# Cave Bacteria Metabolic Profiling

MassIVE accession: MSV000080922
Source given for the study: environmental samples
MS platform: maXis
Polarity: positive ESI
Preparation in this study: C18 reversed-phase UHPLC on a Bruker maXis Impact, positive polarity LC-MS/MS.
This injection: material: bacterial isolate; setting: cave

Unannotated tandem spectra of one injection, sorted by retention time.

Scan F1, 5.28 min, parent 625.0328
large (over 15%): m/z 622.028; 623.030
small (up to 15%): m/z 393.970; 475.992; 477.988; 540.004; 541.006; 558.014

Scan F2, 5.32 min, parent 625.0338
large (over 15%): m/z 622.028; 623.030
small (up to 15%): m/z 393.969; 475.992; 477.987; 540.004; 541.007; 558.014

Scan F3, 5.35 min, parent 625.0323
large (over 15%): m/z 622.028; 623.031
small (up to 15%): m/z 393.970; 455.986; 475.992; 477.988; 540.004; 541.007; 558.015

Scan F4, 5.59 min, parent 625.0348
large (over 15%): m/z 622.028; 623.031
small (up to 15%): m/z 393.969; 475.993; 477.988; 540.004; 541.007; 558.014

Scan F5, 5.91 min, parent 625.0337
large (over 15%): m/z 622.028; 623.030
small (up to 15%): m/z 393.969; 455.986; 475.992; 477.988; 540.005; 541.006; 558.015

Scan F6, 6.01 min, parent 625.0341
large (over 15%): m/z 622.028; 623.030
small (up to 15%): m/z 393.969; 455.985; 475.992; 477.986; 540.005; 558.014

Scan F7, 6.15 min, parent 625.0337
large (over 15%): m/z 622.028; 623.031
small (up to 15%): m/z 393.969; 415.972; 455.984; 475.992; 477.988; 540.004; 541.007; 558.015

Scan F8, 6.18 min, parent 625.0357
large (over 15%): m/z 622.028; 623.030
small (up to 15%): m/z 393.970; 455.985; 475.992; 477.987; 540.004; 541.007; 558.015

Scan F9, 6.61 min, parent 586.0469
large (over 15%): m/z 105.033; 146.007; 205.077; 318.208; 393.973; 413.968; 475.990; 558.014; 559.012; 586.042

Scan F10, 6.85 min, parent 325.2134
large (over 15%): m/z 325.213
small (up to 15%): m/z 109.100; 120.079; 135.084; 138.083; 189.168; 229.200; 264.819; 277.227; 285.289

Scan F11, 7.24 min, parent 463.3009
large (over 15%): m/z 463.302
small (up to 15%): m/z 111.038; 126.102; 184.886; 293.889; 323.254; 327.245; 345.234; 377.201; 378.204

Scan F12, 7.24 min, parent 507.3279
large (over 15%): m/z 507.326
small (up to 15%): m/z 204.068; 312.782; 314.204; 323.185; 345.313; 381.183; 385.042; 395.748; 421.210

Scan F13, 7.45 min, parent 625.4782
large (over 15%): m/z 540.005; 622.029; 623.031
small (up to 15%): m/z 327.228; 331.950; 393.968; 475.993; 477.989; 541.009; 558.014

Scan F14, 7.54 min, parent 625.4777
large (over 15%): m/z 622.027; 623.031
small (up to 15%): m/z 327.228; 393.972; 413.978; 475.993; 477.986; 540.004; 541.007; 558.016

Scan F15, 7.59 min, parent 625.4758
large (over 15%): m/z 540.004; 622.028; 623.030
small (up to 15%): m/z 327.228; 393.970; 455.986; 475.993; 477.988; 541.006; 558.015

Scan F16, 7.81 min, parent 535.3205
large (over 15%): m/z 301.138; 327.232; 535.322
small (up to 15%): m/z 139.038; 140.048; 150.075; 212.997; 319.892; 349.232; 403.061

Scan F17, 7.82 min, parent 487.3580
large (over 15%): m/z 109.103; 185.116; 229.149; 230.092; 326.215; 487.358
small (up to 15%): m/z 279.240; 284.268; 316.179; 343.215

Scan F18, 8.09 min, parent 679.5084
large (over 15%): m/z 351.250; 352.253
small (up to 15%): m/z 305.243; 353.263

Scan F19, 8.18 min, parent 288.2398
large (over 15%): m/z 91.053; 119.085; 121.066; 147.116; 161.096; 171.118; 227.176; 269.222; 286.224; 288.239

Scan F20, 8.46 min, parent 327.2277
large (over 15%): m/z 285.275; 327.229
small (up to 15%): m/z 68.926; 93.068; 97.101; 147.114; 151.110; 159.052; 217.192; 288.185

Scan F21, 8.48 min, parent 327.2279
large (over 15%): m/z 149.130; 327.229
small (up to 15%): m/z 95.061; 95.088; 96.091; 107.080; 123.114; 162.137; 165.117; 292.103

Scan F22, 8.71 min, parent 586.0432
large (over 15%): m/z 301.139; 393.965; 475.993; 494.004; 558.013; 586.045
small (up to 15%): m/z 204.969; 226.973; 314.962; 559.022

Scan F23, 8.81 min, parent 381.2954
large (over 15%): m/z 96.081; 97.065; 114.096; 119.086; 214.250; 215.256; 268.266; 335.332; 338.341; 363.328

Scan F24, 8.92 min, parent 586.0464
large (over 15%): m/z 455.983; 475.991; 495.992; 558.015; 559.020; 586.045
small (up to 15%): m/z 133.089; 245.930; 318.141; 371.848

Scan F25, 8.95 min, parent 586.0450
large (over 15%): m/z 558.013; 586.044
small (up to 15%): m/z 190.976; 289.934; 455.987; 456.982; 475.987; 538.007; 540.996; 559.020

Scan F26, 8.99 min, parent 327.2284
large (over 15%): m/z 325.216; 325.252; 327.228
small (up to 15%): m/z 111.068; 111.118; 117.950; 121.099; 177.126; 215.895; 242.153

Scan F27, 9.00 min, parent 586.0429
large (over 15%): m/z 301.136; 393.963; 558.014; 586.044
small (up to 15%): m/z 301.209; 336.953; 351.956; 475.992; 540.386; 559.017

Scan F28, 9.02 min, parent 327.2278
large (over 15%): m/z 327.227
small (up to 15%): m/z 97.072; 105.069; 123.124; 185.108; 191.119; 200.210; 270.155; 285.180; 325.207

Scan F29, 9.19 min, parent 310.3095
large (over 15%): m/z 310.308
small (up to 15%): m/z 88.076; 95.047; 123.118; 128.109; 142.122; 155.036; 170.050; 205.108; 275.267

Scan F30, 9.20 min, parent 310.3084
large (over 15%): m/z 310.309
small (up to 15%): m/z 102.091; 111.111; 116.107; 137.045; 144.146; 203.129; 239.137; 274.882; 284.295

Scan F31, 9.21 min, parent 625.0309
large (over 15%): m/z 622.027; 623.029
small (up to 15%): m/z 393.969; 455.984; 475.991; 477.986; 540.004; 541.006; 558.013

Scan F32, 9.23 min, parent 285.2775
large (over 15%): m/z 119.085; 135.081; 147.115; 149.133; 156.092; 161.131; 171.114; 185.132; 187.152; 269.221

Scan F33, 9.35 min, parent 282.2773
large (over 15%): m/z 81.069; 96.079; 107.083; 109.074; 145.101; 149.023; 173.096; 201.127; 213.124; 242.162

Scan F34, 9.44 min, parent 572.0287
large (over 15%): m/z 301.141; 490.014; 572.026
small (up to 15%): m/z 109.026; 114.030; 125.074; 179.117; 199.129; 259.983; 382.972

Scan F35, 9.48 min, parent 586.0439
large (over 15%): m/z 393.970; 475.991; 558.013; 559.019; 586.044
small (up to 15%): m/z 99.997; 329.952; 413.987; 421.079; 455.985

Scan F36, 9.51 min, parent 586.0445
large (over 15%): m/z 475.992; 558.013; 586.044
small (up to 15%): m/z 120.009; 352.952; 413.976; 414.973; 455.982; 456.979; 559.018

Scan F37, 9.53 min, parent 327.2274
large (over 15%): m/z 130.122; 256.256; 327.227
small (up to 15%): m/z 81.080; 109.100; 134.099; 141.070; 192.087; 211.121; 255.140

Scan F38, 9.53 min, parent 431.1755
large (over 15%): m/z 431.175
small (up to 15%): m/z 119.101; 137.022; 152.083; 234.104; 245.100; 384.326; 415.147; 416.153; 429.258

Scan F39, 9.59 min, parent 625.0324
large (over 15%): m/z 622.027; 623.029
small (up to 15%): m/z 393.969; 477.987; 540.003; 558.013

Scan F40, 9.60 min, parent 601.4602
large (over 15%): m/z 601.461
small (up to 15%): m/z 162.955; 227.062; 269.219; 285.189; 287.123; 301.132; 318.002; 474.032; 558.018

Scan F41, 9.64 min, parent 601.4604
large (over 15%): m/z 601.459
small (up to 15%): m/z 119.086; 165.091; 245.193; 251.164; 314.351; 325.213; 455.983; 558.009; 599.468

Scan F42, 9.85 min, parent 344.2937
large (over 15%): m/z 344.292
small (up to 15%): m/z 98.984; 109.107; 137.137; 149.058; 159.124; 217.151; 295.851; 316.070; 342.364

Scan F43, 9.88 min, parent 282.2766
large (over 15%): m/z 91.054; 121.102; 134.095; 135.123; 149.024; 150.029; 150.048; 161.134; 201.125; 211.109

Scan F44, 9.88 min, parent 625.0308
large (over 15%): m/z 622.027; 623.029
small (up to 15%): m/z 393.969; 477.987; 540.003; 558.013

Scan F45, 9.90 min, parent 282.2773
large (over 15%): m/z 121.101; 133.100; 134.094; 149.026; 150.028; 177.165; 198.106; 201.123; 223.146; 243.167

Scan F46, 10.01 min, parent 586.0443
large (over 15%): m/z 413.976; 558.012; 559.011; 586.040
small (up to 15%): m/z 191.956; 331.951; 352.940; 393.972; 475.995; 494.005

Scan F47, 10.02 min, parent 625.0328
large (over 15%): m/z 622.027; 623.029
small (up to 15%): m/z 393.969; 455.984; 475.992; 477.987; 540.003; 541.006; 558.013

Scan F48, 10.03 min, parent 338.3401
large (over 15%): m/z 77.040; 109.103; 114.091; 128.105; 142.124; 149.131; 303.307; 338.340
small (up to 15%): m/z 95.089; 205.211

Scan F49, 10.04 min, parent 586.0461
large (over 15%): m/z 455.984; 475.991; 558.013; 559.015; 586.045
small (up to 15%): m/z 186.964; 331.946; 347.280; 393.963; 413.974

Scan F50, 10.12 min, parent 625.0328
large (over 15%): m/z 622.027; 623.029
small (up to 15%): m/z 393.968; 475.991; 477.987; 540.003; 541.005; 558.013

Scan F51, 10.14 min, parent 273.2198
large (over 15%): m/z 97.063; 121.100; 135.082; 159.081; 169.106; 201.161; 203.143; 258.195; 271.202; 273.218

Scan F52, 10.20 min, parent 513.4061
large (over 15%): m/z 513.411
small (up to 15%): m/z 199.053; 228.151; 273.789; 336.798; 426.796; 469.315; 473.160; 496.436; 511.226

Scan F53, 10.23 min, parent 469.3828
large (over 15%): m/z 466.535; 469.383
small (up to 15%): m/z 95.047; 119.021; 120.088; 189.164; 190.169; 197.033; 335.175; 423.297

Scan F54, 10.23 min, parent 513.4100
large (over 15%): m/z 513.408
small (up to 15%): m/z 121.018; 121.064; 183.941; 249.087; 346.155; 351.173; 354.814; 469.332; 477.062

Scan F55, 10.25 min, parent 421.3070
large (over 15%): m/z 365.245; 421.308
small (up to 15%): m/z 149.030; 160.063; 243.171; 309.186; 321.176; 365.305; 366.243; 368.257

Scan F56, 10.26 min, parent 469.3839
large (over 15%): m/z 469.384
small (up to 15%): m/z 110.056; 145.100; 296.327; 298.163; 305.331; 314.150; 327.224; 371.239; 372.285

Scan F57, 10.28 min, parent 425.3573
large (over 15%): m/z 81.072; 425.359
small (up to 15%): m/z 83.086; 123.119; 138.139; 211.147; 221.088; 243.103; 271.216; 409.403

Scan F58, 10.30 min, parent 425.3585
large (over 15%): m/z 425.355
small (up to 15%): m/z 95.084; 107.051; 121.104; 137.098; 138.116; 141.016; 181.068; 204.071; 422.306

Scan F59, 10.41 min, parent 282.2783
large (over 15%): m/z 91.056; 105.069; 107.084; 134.095; 149.018; 155.086; 159.080; 192.874; 230.879; 243.178

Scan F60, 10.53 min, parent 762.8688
large (over 15%): m/z 186.127; 190.898; 215.143; 389.247; 445.288; 467.301; 496.319; 525.337; 563.374; 738.503

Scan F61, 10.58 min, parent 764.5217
large (over 15%): m/z 175.134; 233.170; 389.249; 409.265; 467.305; 496.328; 496.828; 554.873; 563.373; 764.522

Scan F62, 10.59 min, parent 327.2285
large (over 15%): m/z 327.228
small (up to 15%): m/z 128.961; 185.877; 199.112; 215.892; 220.870; 233.898; 243.883; 263.056; 325.180

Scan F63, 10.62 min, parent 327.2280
large (over 15%): m/z 327.228
small (up to 15%): m/z 115.963; 116.971; 210.883; 216.890; 230.880; 233.900; 238.878; 243.880; 325.212

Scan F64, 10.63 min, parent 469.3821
large (over 15%): m/z 469.384
small (up to 15%): m/z 151.082; 169.007; 175.988; 233.126; 247.121; 287.174; 288.182; 311.142; 466.489

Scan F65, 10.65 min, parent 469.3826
large (over 15%): m/z 287.175; 469.384
small (up to 15%): m/z 116.987; 185.124; 194.877; 251.121; 339.187; 422.297; 466.289; 467.534

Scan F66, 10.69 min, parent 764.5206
large (over 15%): m/z 380.244; 437.185; 438.288; 496.331; 496.833; 505.335; 525.840; 554.367; 621.406; 764.524

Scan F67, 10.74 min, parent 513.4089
large (over 15%): m/z 469.375; 513.413
small (up to 15%): m/z 81.076; 176.067; 190.902; 256.263; 287.174; 343.225; 391.269; 445.062

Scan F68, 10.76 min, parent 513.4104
large (over 15%): m/z 287.174; 469.378; 513.410
small (up to 15%): m/z 168.034; 183.941; 256.259; 273.050; 318.792; 408.772; 470.377

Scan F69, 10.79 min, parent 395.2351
large (over 15%): m/z 116.972; 143.008; 170.999; 173.010; 185.013; 193.122; 203.020; 211.147; 354.209; 395.240

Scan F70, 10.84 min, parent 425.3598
large (over 15%): m/z 158.995; 170.994; 173.007; 174.990; 189.010; 193.001; 199.024; 425.360
small (up to 15%): m/z 143.009; 203.023

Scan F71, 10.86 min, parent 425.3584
large (over 15%): m/z 170.995; 174.991; 177.005; 185.012; 187.008; 189.005; 199.026; 211.026; 341.191; 425.358

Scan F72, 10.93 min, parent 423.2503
large (over 15%): m/z 158.996; 170.992; 173.009; 174.988; 185.011; 186.980; 189.006; 199.023; 223.100; 421.232

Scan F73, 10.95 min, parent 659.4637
large (over 15%): m/z 659.465
small (up to 15%): m/z 93.070; 113.132; 146.924; 172.992; 206.112; 209.119; 242.002; 358.208; 419.257

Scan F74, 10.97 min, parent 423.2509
large (over 15%): m/z 98.975; 142.999; 158.999; 170.997; 174.989; 185.011; 189.005; 321.140; 341.198; 359.213

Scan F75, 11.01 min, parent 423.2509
large (over 15%): m/z 143.004; 158.995; 173.012; 174.990; 187.026; 189.005; 191.003; 199.002; 199.029; 341.198

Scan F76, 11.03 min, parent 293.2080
large (over 15%): m/z 115.965; 117.960; 119.957; 229.957
small (up to 15%): m/z 84.049; 118.962; 211.941; 231.957; 247.966; 249.962

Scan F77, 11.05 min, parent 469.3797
large (over 15%): m/z 469.386
small (up to 15%): m/z 170.997; 176.001; 178.003; 185.011; 187.002; 211.142; 255.076; 357.194; 467.365

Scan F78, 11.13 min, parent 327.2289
large (over 15%): m/z 126.968; 192.875; 215.889; 220.867; 233.899; 243.885; 325.211; 327.228
small (up to 15%): m/z 217.886; 240.873

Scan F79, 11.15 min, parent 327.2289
large (over 15%): m/z 192.871; 210.884; 215.888; 233.901; 235.896; 243.883; 327.228
small (up to 15%): m/z 228.896; 230.867; 325.213

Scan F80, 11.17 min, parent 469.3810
large (over 15%): m/z 225.042; 469.385
small (up to 15%): m/z 170.996; 172.991; 182.057; 185.010; 187.008; 201.020; 225.092; 341.174

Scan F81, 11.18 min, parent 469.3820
large (over 15%): m/z 469.385
small (up to 15%): m/z 140.986; 147.010; 177.116; 178.125; 191.026; 199.026; 223.105; 245.076; 339.178

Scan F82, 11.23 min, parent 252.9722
large (over 15%): m/z 115.964; 117.959; 119.955
small (up to 15%): m/z 96.958; 116.970; 121.084; 121.101; 125.966; 133.979; 145.103

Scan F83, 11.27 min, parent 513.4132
large (over 15%): m/z 256.268; 513.412
small (up to 15%): m/z 101.074; 165.990; 283.263; 288.159; 291.971; 343.224; 467.373; 469.195

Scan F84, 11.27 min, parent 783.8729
large (over 15%): m/z 438.788; 447.290; 467.311; 496.329; 496.825; 498.344; 525.856; 621.417; 783.869
small (up to 15%): m/z 698.454

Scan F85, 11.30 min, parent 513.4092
large (over 15%): m/z 256.266; 513.410
small (up to 15%): m/z 176.083; 257.264; 283.264; 284.285; 287.178; 299.192; 317.174; 339.070

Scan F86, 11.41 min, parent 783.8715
large (over 15%): m/z 342.215; 409.267; 447.289; 525.350; 783.871
small (up to 15%): m/z 389.249; 468.308; 505.335; 554.365; 555.364

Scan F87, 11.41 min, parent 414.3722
large (over 15%): m/z 414.371
small (up to 15%): m/z 116.987; 121.029; 172.992; 178.963; 184.985; 201.975; 275.203; 303.914; 325.211

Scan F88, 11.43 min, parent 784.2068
large (over 15%): m/z 351.224; 380.249; 409.264; 438.286; 447.286; 496.337; 525.351; 583.399; 737.504; 784.205

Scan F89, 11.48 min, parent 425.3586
large (over 15%): m/z 158.997; 167.039; 170.995; 174.992; 176.984; 184.984; 187.009; 189.007; 191.004; 425.360

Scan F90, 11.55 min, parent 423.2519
large (over 15%): m/z 158.995; 170.997; 173.010; 174.991; 176.987; 184.985; 187.005; 199.002; 321.147; 341.194

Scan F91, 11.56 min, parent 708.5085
large (over 15%): m/z 439.200; 495.265; 496.270; 551.328; 552.332; 553.331; 607.388; 608.391; 663.452; 664.453

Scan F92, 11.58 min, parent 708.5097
large (over 15%): m/z 439.205; 495.264; 496.267; 551.326; 552.332; 607.389; 608.394; 663.453; 664.457
small (up to 15%): m/z 665.463

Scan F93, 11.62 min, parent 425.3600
large (over 15%): m/z 131.002; 158.995; 170.998; 174.989; 185.011; 189.006; 192.005; 199.005; 203.023; 425.358

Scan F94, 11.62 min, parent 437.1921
large (over 15%): m/z 435.326; 437.189
small (up to 15%): m/z 108.088; 145.015; 173.011; 174.997; 186.987; 213.043; 313.161; 327.229

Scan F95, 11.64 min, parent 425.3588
large (over 15%): m/z 116.982; 153.022; 173.010; 174.990; 185.009; 187.010; 189.005; 203.021; 213.042; 425.361

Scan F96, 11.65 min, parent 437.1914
large (over 15%): m/z 437.192
small (up to 15%): m/z 131.158; 160.989; 164.082; 173.010; 177.044; 181.952; 186.992; 303.121; 373.178

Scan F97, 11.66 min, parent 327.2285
large (over 15%): m/z 116.972; 217.886; 238.882; 243.885; 325.213; 327.229
small (up to 15%): m/z 126.971; 210.879; 215.890; 235.897

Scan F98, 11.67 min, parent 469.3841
large (over 15%): m/z 469.386
small (up to 15%): m/z 169.041; 185.011; 187.004; 189.004; 199.025; 203.021; 211.079; 339.182; 467.260

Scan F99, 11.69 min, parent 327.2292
large (over 15%): m/z 215.887; 235.895; 327.227
small (up to 15%): m/z 117.958; 192.873; 217.887; 220.868; 233.901; 238.880; 243.884

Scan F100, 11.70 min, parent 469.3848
large (over 15%): m/z 469.385
small (up to 15%): m/z 174.990; 185.014; 189.005; 200.996; 223.100; 227.037; 295.128; 341.171; 358.196

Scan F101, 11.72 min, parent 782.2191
large (over 15%): m/z 157.098; 186.122; 380.249; 409.266; 447.291; 467.309; 505.338; 525.346; 554.881; 583.397

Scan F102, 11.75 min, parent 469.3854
large (over 15%): m/z 469.384
small (up to 15%): m/z 109.060; 109.099; 184.991; 185.010; 189.002; 191.005; 225.038; 427.213; 466.541

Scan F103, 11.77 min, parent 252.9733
large (over 15%): m/z 115.965; 117.958; 119.954; 251.137
small (up to 15%): m/z 76.935; 78.930; 97.953; 98.969; 116.967; 133.978

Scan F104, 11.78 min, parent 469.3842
large (over 15%): m/z 469.386
small (up to 15%): m/z 114.969; 156.981; 159.182; 174.993; 199.034; 247.100; 339.175; 359.195; 453.201

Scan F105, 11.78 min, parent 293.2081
large (over 15%): m/z 115.965; 116.969; 117.959; 133.977; 135.968; 211.940; 229.960; 291.272
small (up to 15%): m/z 119.953; 166.882

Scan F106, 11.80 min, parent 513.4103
large (over 15%): m/z 256.262; 513.410
small (up to 15%): m/z 161.049; 170.886; 228.230; 274.270; 283.265; 328.235; 344.223; 349.237

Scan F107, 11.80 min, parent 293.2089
large (over 15%): m/z 115.964; 117.960; 133.972; 211.944
small (up to 15%): m/z 116.972; 119.955; 136.853; 213.942; 229.957; 231.956

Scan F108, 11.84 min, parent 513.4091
large (over 15%): m/z 256.264; 513.411
small (up to 15%): m/z 134.104; 187.074; 221.041; 239.113; 283.265; 319.167; 327.074; 343.219

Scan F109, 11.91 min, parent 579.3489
large (over 15%): m/z 301.142; 579.349
small (up to 15%): m/z 87.044; 120.972; 167.124; 169.082; 225.040; 255.058; 271.152; 313.145

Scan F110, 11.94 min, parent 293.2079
large (over 15%): m/z 115.965; 117.959; 133.975; 229.956
small (up to 15%): m/z 76.936; 119.958; 126.973; 136.907; 187.085; 248.219

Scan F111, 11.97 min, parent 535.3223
large (over 15%): m/z 535.322
small (up to 15%): m/z 90.978; 108.912; 189.001; 259.923; 334.810; 381.802; 408.790; 452.288; 481.180

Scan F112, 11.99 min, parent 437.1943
large (over 15%): m/z 437.191
small (up to 15%): m/z 94.066; 126.981; 172.989; 203.021; 238.026; 314.176; 321.141; 375.222; 435.319

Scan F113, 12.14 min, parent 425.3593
large (over 15%): m/z 174.989; 185.015; 239.058; 339.180; 425.357
small (up to 15%): m/z 124.088; 170.995; 183.047; 199.020; 201.021

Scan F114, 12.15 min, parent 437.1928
large (over 15%): m/z 99.030; 105.074; 156.981; 435.323; 437.194
small (up to 15%): m/z 116.971; 155.071; 170.997; 268.113; 315.161

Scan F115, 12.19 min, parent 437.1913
large (over 15%): m/z 437.193
small (up to 15%): m/z 118.987; 145.014; 175.003; 199.026; 224.075; 243.088; 303.117; 305.277; 373.181

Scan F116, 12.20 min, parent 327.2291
large (over 15%): m/z 327.230
small (up to 15%): m/z 210.882; 215.888; 217.881; 233.900; 235.895; 243.884; 245.879; 261.895; 325.213

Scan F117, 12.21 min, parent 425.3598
large (over 15%): m/z 189.005; 199.001; 425.359
small (up to 15%): m/z 153.024; 173.009; 176.987; 185.013; 187.008; 213.043; 297.130

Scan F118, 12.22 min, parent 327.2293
large (over 15%): m/z 215.888; 243.884; 327.228
small (up to 15%): m/z 192.873; 194.868; 210.884; 228.895; 233.899; 235.893; 245.881
